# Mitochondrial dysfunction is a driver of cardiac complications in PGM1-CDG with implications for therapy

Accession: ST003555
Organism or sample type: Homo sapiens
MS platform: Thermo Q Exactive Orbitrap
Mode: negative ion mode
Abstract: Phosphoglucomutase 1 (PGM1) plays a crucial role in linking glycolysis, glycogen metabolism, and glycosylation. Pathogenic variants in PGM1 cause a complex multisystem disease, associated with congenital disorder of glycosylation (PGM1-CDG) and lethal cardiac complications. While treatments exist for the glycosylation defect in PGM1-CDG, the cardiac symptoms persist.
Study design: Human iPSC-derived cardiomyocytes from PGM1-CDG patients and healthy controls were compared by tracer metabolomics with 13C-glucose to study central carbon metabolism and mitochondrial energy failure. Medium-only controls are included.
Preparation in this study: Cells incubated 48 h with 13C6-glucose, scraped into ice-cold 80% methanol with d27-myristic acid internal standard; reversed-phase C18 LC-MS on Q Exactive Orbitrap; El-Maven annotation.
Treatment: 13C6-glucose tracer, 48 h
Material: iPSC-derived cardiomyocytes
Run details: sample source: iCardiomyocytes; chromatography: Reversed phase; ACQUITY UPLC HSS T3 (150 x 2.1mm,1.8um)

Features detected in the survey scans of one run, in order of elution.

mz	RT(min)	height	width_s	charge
156.067	11.74	1.7e6	48	1
130.944	11.75	1.5e7	2	-
96.970	11.75	9.3e6	5	-
218.140	11.75	9.3e6	104	-
155.002	11.75	9.0e6	14	-
100.934	11.75	6.8e6	3	-
192.034	11.75	8.3e5	15	-
118.030	11.75	7.3e5	511	-
189.034	11.75	6.1e5	13	-
119.035	11.76	5.1e6	3	-
100.934	11.81	6.8e6	2	-
212.075	11.82	7.5e6	8	-
130.944	11.84	1.5e7	13	-
117.056	11.84	5.8e6	62	1
96.970	11.87	8.3e6	60	-
184.062	11.88	5.3e5	74	-
212.075	11.90	7.5e6	3	-
155.002	11.96	8.1e6	3	-
233.103	11.97	4.7e5	77	-
159.066	12.02	6.4e5	117	-
146.082	12.02	5.1e5	16	-
254.080	12.03	5.3e5	15	-
437.214	12.04	1.0e6	8	1
318.028	12.04	7.3e5	15	-
219.107	12.05	5.3e6	15	1
300.106	12.05	1.6e6	15	-
103.040	12.07	1.1e7	8	-
155.002	12.07	8.3e6	8	-
100.934	12.07	6.2e6	5	-
132.924	12.07	3.9e6	12	-
200.166	12.09	1.6e6	100	-
212.075	12.10	8.4e6	11	-
171.066	12.11	1.2e6	100	1
100.934	12.12	6.4e6	5	-
87.009	12.15	1.6e7	2	-
103.040	12.16	9.1e6	2	-
227.041	12.20	7.3e5	117	-
103.040	12.23	9.5e6	3	-
100.934	12.23	6.9e6	8	-
119.035	12.24	4.9e6	8	-
346.055	12.25	2.1e6	14	1
130.944	12.29	1.4e7	19	-
103.040	12.29	9.3e6	3	-
132.924	12.29	4.3e6	32	-
116.921	12.29	3.8e6	5	-
155.002	12.32	7.4e6	5	-
100.934	12.33	7.3e6	34	-
130.944	12.39	1.3e7	6	-
183.027	12.39	2.9e6	57	-
119.035	12.42	5.1e6	21	-
99.045	12.42	3.6e6	35	1
219.143	12.42	1.2e6	182	-
141.056	12.42	8.3e5	49	-
155.002	12.45	7.4e6	10	-
130.944	12.47	1.3e7	6	-
116.921	12.47	3.8e6	13	-
147.066	12.47	2.9e6	59	1
141.056	12.47	1.0e6	3	-
202.072	12.47	6.1e5	44	-
187.061	12.47	5.6e5	104	-
130.944	12.51	1.3e7	5	-
179.054	12.59	6.8e5	13	-
134.061	12.61	6.2e5	13	-
178.051	12.62	7.3e6	14	-
87.009	12.63	1.3e7	5	-
218.140	12.63	1.0e7	101	-
114.092	12.63	3.9e6	60	1
115.004	12.63	1.0e6	25	-
189.077	12.63	6.8e5	57	-
130.944	12.66	1.3e7	6	-
116.921	12.66	3.7e6	80	-
188.093	12.66	1.2e6	52	-
113.024	12.66	5.5e5	179	-
181.051	12.70	1.6e6	15	-
117.019	12.71	3.4e6	28	-
130.944	12.72	1.2e7	2	-
141.056	12.72	9.9e5	4	-
130.944	12.76	1.2e7	10	-
159.030	12.76	7.2e5	17	-
155.002	12.77	7.7e6	7	-
295.139	12.78	4.8e5	15	-
169.017	12.81	1.4e6	208	-
158.893	12.85	5.3e5	16	-
133.924	12.85	5.1e5	210	-
87.009	12.86	1.0e7	3	-
157.051	12.86	4.8e5	91	-
130.944	12.87	1.2e7	3	-
158.119	12.88	5.5e6	68	-
132.924	12.88	4.2e6	61	-
144.067	12.88	1.5e6	32	-
119.035	12.92	4.8e6	5	-
130.944	12.95	1.2e7	9	-
129.056	12.96	2.4e6	58	-
176.039	12.97	1.6e6	13	-
155.002	12.98	7.7e6	7	-
119.035	12.98	4.4e6	3	-
212.075	12.99	1.2e7	54	-
186.974	12.99	7.0e5	150	-
117.019	13.00	6.2e6	17	-
246.171	13.01	5.4e5	68	-
94.981	13.02	3.1e6	206	-
103.004	13.02	1.7e6	24	-
119.035	13.03	4.7e6	11	-
169.048	13.04	4.1e6	47	-
158.082	13.04	2.3e6	30	-
242.140	13.04	5.8e5	87	-
186.077	13.04	5.3e5	103	-
130.944	13.07	1.1e7	2	-
117.019	13.07	8.1e6	4	-
101.024	13.11	7.4e6	55	-
117.019	13.12	1.3e7	2	-
130.944	13.12	1.2e7	3	-
155.002	13.14	7.2e6	9	-
172.098	13.14	4.0e6	154	-
130.944	13.15	1.1e7	2	-
108.996	13.17	1.4e6	126	-
130.944	13.18	1.2e7	5	-
112.986	13.19	9.6e6	9	-
112.986	13.23	1.3e7	9	1
261.072	13.25	1.6e6	21	-
87.009	13.26	8.4e6	5	-
150.056	13.26	9.2e5	271	-
130.944	13.27	1.1e7	6	-
99.009	13.27	1.2e6	31	-
127.040	13.27	1.1e6	95	-
155.002	13.28	7.3e6	36	-
199.022	13.28	7.6e5	20	-
99.006	13.28	6.2e5	159	-
158.893	13.28	5.0e5	13	-
73.030	13.29	1.6e6	31	-
133.014	13.31	6.5e6	14	-
243.081	13.31	2.2e6	13	1
130.944	13.34	1.0e7	3	-
611.145	13.39	8.1e5	19	1
147.030	13.40	4.8e6	13	-
247.057	13.42	9.2e5	17	-
154.087	13.43	3.7e6	73	1
133.014	13.46	1.5e7	3	-
112.986	13.50	9.9e6	4	-
196.013	13.50	4.1e6	16	-
217.995	13.50	7.5e5	18	-
212.075	13.55	1.2e7	45	-
122.025	13.55	3.1e6	235	-
191.020	13.55	1.4e6	23	-
407.048	13.55	8.9e5	13	-
212.911	13.55	8.7e5	19	-
115.040	13.56	1.2e7	15	-
112.986	13.57	1.1e7	6	-
210.028	13.57	8.5e6	16	1
78.959	13.57	1.7e6	22	-
232.010	13.57	1.5e6	19	-
141.056	13.58	1.2e6	8	-
258.207	13.58	5.7e5	70	-
192.018	13.58	4.8e5	15	-
421.064	13.60	1.0e6	12	1
236.023	13.63	1.2e6	13	-
130.944	13.64	1.0e7	18	-
145.087	13.64	2.7e6	43	1
115.004	13.66	4.1e6	5	-
141.056	13.66	1.1e6	12	-
125.024	13.66	6.2e5	19	-
203.050	13.67	1.2e6	13	-
190.054	13.67	6.3e5	13	-
116.929	13.72	1.7e7	6	-
133.010	13.72	5.0e5	7	-
133.012	13.73	1.1e6	3	-
115.004	13.74	1.1e7	5	-
131.035	13.74	3.8e6	19	1
274.166	13.74	7.3e5	95	-
228.197	13.76	5.0e5	34	-
129.019	13.77	7.8e6	9	-
119.035	13.78	4.6e6	27	-
229.033	13.78	5.5e5	18	-
115.004	13.80	1.6e7	4	-
174.041	13.80	5.2e6	3	-
71.014	13.80	8.2e5	8	-
119.035	13.81	4.8e6	5	-
155.002	13.83	5.5e6	41	-
212.075	13.84	1.4e7	7	-
129.019	13.84	9.4e6	5	-
161.046	13.84	3.3e6	30	-
143.071	13.84	2.1e6	78	-
215.017	13.84	2.1e6	16	1
116.007	13.84	8.7e5	17	-
71.014	13.84	8.3e5	7	-
236.999	13.84	6.2e5	13	-
271.043	13.84	4.6e5	9	-
115.004	13.87	1.6e7	9	-
587.030	13.87	1.4e6	21	1
613.140	13.87	7.4e5	14	1
179.035	13.88	4.9e5	26	-
116.929	13.89	1.3e7	5	-
129.019	13.90	8.0e6	2	-
175.044	13.91	9.8e6	3	-
119.035	13.91	4.7e6	2	-
163.025	13.91	9.3e5	39	-
232.939	13.92	2.4e6	21	-
130.051	13.93	9.0e6	3	-
133.017	13.93	1.6e6	11	-
133.018	13.95	8.2e5	7	-
